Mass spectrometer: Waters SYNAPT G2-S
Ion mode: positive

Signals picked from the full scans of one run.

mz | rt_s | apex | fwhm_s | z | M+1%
1195.994 | 453 | 7.3e2 | 5 | - | -
432.220 | 453 | 6.0e2 | 3 | - | -
345.122 | 453 | 5.9e2 | 5 | - | -
606.016 | 454 | 7.5e2 | 7 | - | -
714.012 | 455 | 1.2e3 | 14 | - | -
445.021 | 455 | 8.3e2 | 4 | - | -
603.024 | 456 | 9.8e2 | 5 | - | -
449.222 | 456 | 8.6e2 | 4 | - | -
432.172 | 456 | 8.5e2 | 7 | - | -
326.191 | 456 | 6.7e2 | 7 | - | -
490.225 | 456 | 6.0e2 | 4 | - | -
241.157 | 456 | 5.6e2 | 4 | - | -
432.219 | 457 | 6.6e2 | 3 | - | -
216.053 | 457 | 1.1e3 | 1 | - | -
176.115 | 457 | 5.9e2 | 3 | - | -
228.166 | 457 | 9.7e2 | 4 | 2 | 34
191.625 | 457 | 7.8e2 | 3 | - | -
308.687 | 457 | 1.0e3 | 1 | - | -
149.034 | 457 | 5.9e2 | 10 | - | -
363.133 | 458 | 6.5e2 | 5 | - | -
611.008 | 458 | 6.4e2 | 2 | - | -
717.013 | 458 | 7.2e2 | 3 | - | -
377.146 | 459 | 6.9e2 | 10 | - | -
556.012 | 459 | 6.4e2 | 4 | - | -
324.182 | 459 | 6.5e2 | 2 | - | -
422.206 | 459 | 1.2e3 | 40 | - | -
606.015 | 460 | 8.6e2 | 7 | - | -
662.017 | 460 | 5.9e2 | 3 | - | -
500.017 | 460 | 6.0e2 | 4 | - | -
270.690 | 461 | 7.8e2 | 5 | 2 | 45
529.264 | 461 | 7.2e2 | 10 | 1 | 43
608.011 | 461 | 6.6e2 | 4 | - | -
479.206 | 462 | 9.6e2 | 6 | 1 | 23
493.244 | 462 | 8.5e2 | 12 | - | -
556.010 | 462 | 6.2e2 | 2 | - | -
514.254 | 462 | 6.3e2 | 3 | - | -
550.024 | 462 | 6.0e2 | 9 | - | -
239.122 | 463 | 7.2e2 | 7 | - | -
239.125 | 463 | 6.7e2 | 13 | - | -
366.184 | 463 | 5.8e2 | 3 | - | -
449.225 | 464 | 8.2e2 | 4 | - | -
315.205 | 464 | 6.6e2 | 2 | - | -
529.269 | 464 | 5.6e2 | 2 | - | -
362.154 | 464 | 5.6e2 | 4 | - | -
292.118 | 464 | 9.0e2 | 18 | - | -
279.151 | 466 | 6.9e2 | 5 | - | -
432.220 | 466 | 8.4e2 | 8 | - | -
366.185 | 466 | 7.3e2 | 4 | - | -
714.008 | 468 | 1.2e3 | 3 | - | -
464.218 | 468 | 7.3e2 | 5 | - | -
716.006 | 468 | 7.5e2 | 19 | - | -
301.653 | 468 | 6.4e2 | 1 | - | -
513.275 | 468 | 6.3e2 | 6 | - | -
710.013 | 468 | 5.9e2 | 2 | - | -
362.154 | 468 | 5.8e2 | 6 | - | -
391.028 | 469 | 7.7e2 | 1 | - | -
343.198 | 469 | 7.6e2 | 9 | - | -
214.037 | 469 | 5.7e2 | 8 | - | -
324.182 | 469 | 8.2e2 | 3 | - | -
191.625 | 469 | 6.3e2 | 6 | - | -
332.192 | 469 | 6.2e2 | 5 | - | -
712.007 | 469 | 5.8e2 | 2 | - | -
205.648 | 469 | 8.3e2 | 6 | - | -
148.002 | 470 | 9.8e2 | 8 | - | -
449.219 | 470 | 8.4e2 | 15 | - | -
315.206 | 470 | 8.0e2 | 4 | - | -
347.139 | 471 | 6.9e2 | 8 | - | -
712.013 | 472 | 1.2e3 | 6 | - | -
503.255 | 472 | 9.6e2 | 4 | - | -
387.164 | 472 | 9.6e2 | 3 | - | -
223.128 | 472 | 7.4e2 | 13 | - | -
503.237 | 472 | 6.0e2 | 5 | - | -
165.009 | 472 | 5.9e2 | 3 | - | -
464.212 | 472 | 5.6e2 | 6 | - | -
513.274 | 473 | 8.0e2 | 3 | - | -
478.228 | 473 | 7.2e2 | 8 | 1 | 35
309.186 | 473 | 6.8e2 | 5 | - | -
268.159 | 473 | 1.3e3 | 15 | - | -
227.122 | 473 | 9.0e2 | 9 | - | -
634.269 | 473 | 7.9e2 | 2 | - | -
245.128 | 474 | 7.4e2 | 6 | - | -
389.152 | 474 | 5.9e2 | 5 | - | -
447.018 | 474 | 5.8e2 | 9 | - | -
609.012 | 474 | 8.6e2 | 9 | - | -
554.014 | 474 | 1.2e3 | 3 | - | -
514.268 | 474 | 5.9e2 | 5 | - | -
387.166 | 475 | 8.2e2 | 8 | 1 | 24
521.159 | 476 | 6.6e2 | 3 | - | -
422.206 | 476 | 1.2e3 | 9 | - | -
301.654 | 477 | 7.7e2 | 2 | - | -
326.191 | 477 | 6.9e2 | 8 | - | -
409.250 | 477 | 5.9e2 | 27 | - | -
271.180 | 477 | 5.8e2 | 7 | - | -
550.023 | 477 | 7.0e2 | 5 | - | -
308.211 | 477 | 6.0e2 | 11 | - | -
1191.992 | 477 | 5.8e2 | 1 | - | -
331.691 | 477 | 1.1e3 | 3 | - | -
228.167 | 477 | 1.0e3 | 5 | 2 | 37
360.195 | 477 | 8.0e2 | 2 | - | -
187.029 | 477 | 6.8e2 | 1 | - | -
306.114 | 477 | 6.3e2 | 6 | - | -
504.251 | 477 | 6.2e2 | 2 | - | -
195.099 | 479 | 7.6e2 | 8 | - | -
609.010 | 479 | 1.3e3 | 10 | - | -
503.244 | 479 | 1.2e3 | 1 | - | -
216.053 | 479 | 9.6e2 | 4 | - | -
433.203 | 479 | 7.4e2 | 7 | - | -
479.200 | 479 | 6.1e2 | 1 | - | -
576.287 | 479 | 5.9e2 | 4 | - | -
548.263 | 479 | 5.7e2 | 3 | - | -
1194.003 | 479 | 6.1e2 | 5 | - | -
503.253 | 479 | 1.1e3 | 3 | - | -
529.270 | 479 | 5.9e2 | 3 | - | -
514.251 | 479 | 6.7e2 | 4 | - | -
559.280 | 479 | 6.4e2 | 6 | - | -
664.005 | 479 | 5.7e2 | 9 | - | -
514.257 | 481 | 7.7e2 | 8 | - | -
245.048 | 482 | 7.5e2 | 5 | - | -
715.015 | 483 | 1.4e3 | 3 | - | -
558.281 | 483 | 7.7e2 | 5 | - | -
292.116 | 483 | 7.1e2 | 3 | - | -
198.632 | 483 | 9.6e2 | 8 | - | -
716.006 | 485 | 6.4e2 | 19 | - | -
472.520 | 486 | 5.6e2 | 5 | - | -
239.123 | 486 | 5.6e2 | 3 | - | -
245.125 | 487 | 1.0e3 | 2 | - | -
478.228 | 487 | 7.6e2 | 2 | - | -
309.187 | 487 | 6.1e2 | 3 | - | -
1195.996 | 487 | 7.7e2 | 8 | - | -
449.212 | 487 | 7.3e2 | 1 | - | -
268.661 | 487 | 5.9e2 | 3 | - | -
712.013 | 487 | 1.0e3 | 13 | - | -
326.193 | 487 | 6.9e2 | 3 | - | -
410.234 | 487 | 9.7e2 | 4 | - | -
301.656 | 487 | 5.6e2 | 2 | - | -
125.098 | 488 | 9.9e2 | 3 | - | -
500.018 | 488 | 7.2e2 | 4 | - | -
447.019 | 488 | 6.5e2 | 5 | - | -
292.119 | 488 | 8.7e2 | 12 | - | -
505.011 | 488 | 8.2e2 | 2 | - | -
478.234 | 488 | 6.4e2 | 2 | - | -
325.133 | 489 | 1.2e3 | 19 | 1 | 17
504.252 | 489 | 7.1e2 | 10 | - | -
336.027 | 489 | 6.7e2 | 2 | - | -
465.222 | 489 | 6.0e2 | 2 | 1 | 44
449.224 | 490 | 8.1e2 | 2 | - | -
205.648 | 490 | 6.3e2 | 1 | - | -
449.209 | 490 | 6.0e2 | 2 | - | -
450.014 | 490 | 9.9e2 | 11 | - | -
576.288 | 490 | 6.6e2 | 4 | - | -
324.179 | 490 | 6.5e2 | 4 | - | -
310.187 | 490 | 6.3e2 | 5 | - | -
433.204 | 490 | 6.0e2 | 11 | - | -
493.238 | 490 | 5.8e2 | 7 | - | -
239.125 | 491 | 8.6e2 | 5 | - | -
363.133 | 491 | 8.2e2 | 4 | 1 | 30
498.021 | 491 | 6.0e2 | 7 | - | -
150.102 | 491 | 5.8e2 | 2 | - | -
553.016 | 491 | 6.0e2 | 5 | - | -
606.019 | 491 | 7.0e2 | 11 | - | -
308.212 | 495 | 8.6e2 | 6 | - | -
422.210 | 495 | 8.0e2 | 5 | - | -
449.221 | 496 | 9.6e2 | 9 | - | -
710.018 | 496 | 6.3e2 | 7 | - | -
504.240 | 496 | 5.7e2 | 7 | - | -
284.176 | 497 | 6.2e2 | 6 | - | -
479.203 | 497 | 5.7e2 | 7 | - | -
550.020 | 497 | 8.0e2 | 5 | - | -
306.114 | 497 | 6.2e2 | 6 | - | -
228.166 | 497 | 1.1e3 | 13 | - | -
362.156 | 497 | 7.1e2 | 3 | - | -
634.270 | 498 | 8.9e2 | 13 | - | -
521.158 | 498 | 8.0e2 | 9 | - | -
571.271 | 498 | 7.5e2 | 7 | 1 | 48
445.021 | 498 | 7.0e2 | 2 | - | -
1193.996 | 498 | 6.3e2 | 10 | - | -
514.259 | 498 | 5.7e2 | 3 | - | -
391.022 | 498 | 7.6e2 | 3 | - | -
245.048 | 498 | 6.1e2 | 4 | - | -
245.127 | 500 | 1.3e3 | 4 | - | -
503.255 | 500 | 1.1e3 | 4 | - | -
343.143 | 500 | 6.5e2 | 2 | - | -
709.017 | 500 | 5.9e2 | 2 | - | -
658.016 | 500 | 1.3e3 | 31 | - | -
148.003 | 501 | 7.1e2 | 2 | - | -
551.019 | 501 | 5.8e2 | 4 | - | -
514.254 | 502 | 7.8e2 | 6 | - | -
608.010 | 502 | 7.6e2 | 2 | - | -
504.245 | 502 | 5.7e2 | 4 | - | -
479.211 | 502 | 7.0e2 | 4 | - | -
714.011 | 503 | 1.2e3 | 10 | - | -
493.244 | 503 | 8.4e2 | 4 | - | -
432.172 | 503 | 8.1e2 | 12 | - | -
571.276 | 503 | 7.1e2 | 3 | - | -
191.624 | 503 | 5.6e2 | 9 | - | -
205.649 | 503 | 6.2e2 | 3 | - | -
442.030 | 504 | 8.6e2 | 1 | - | -
1195.987 | 504 | 7.3e2 | 1 | - | -
656.018 | 504 | 6.7e2 | 5 | - | -
552.018 | 504 | 1.2e3 | 17 | - | -
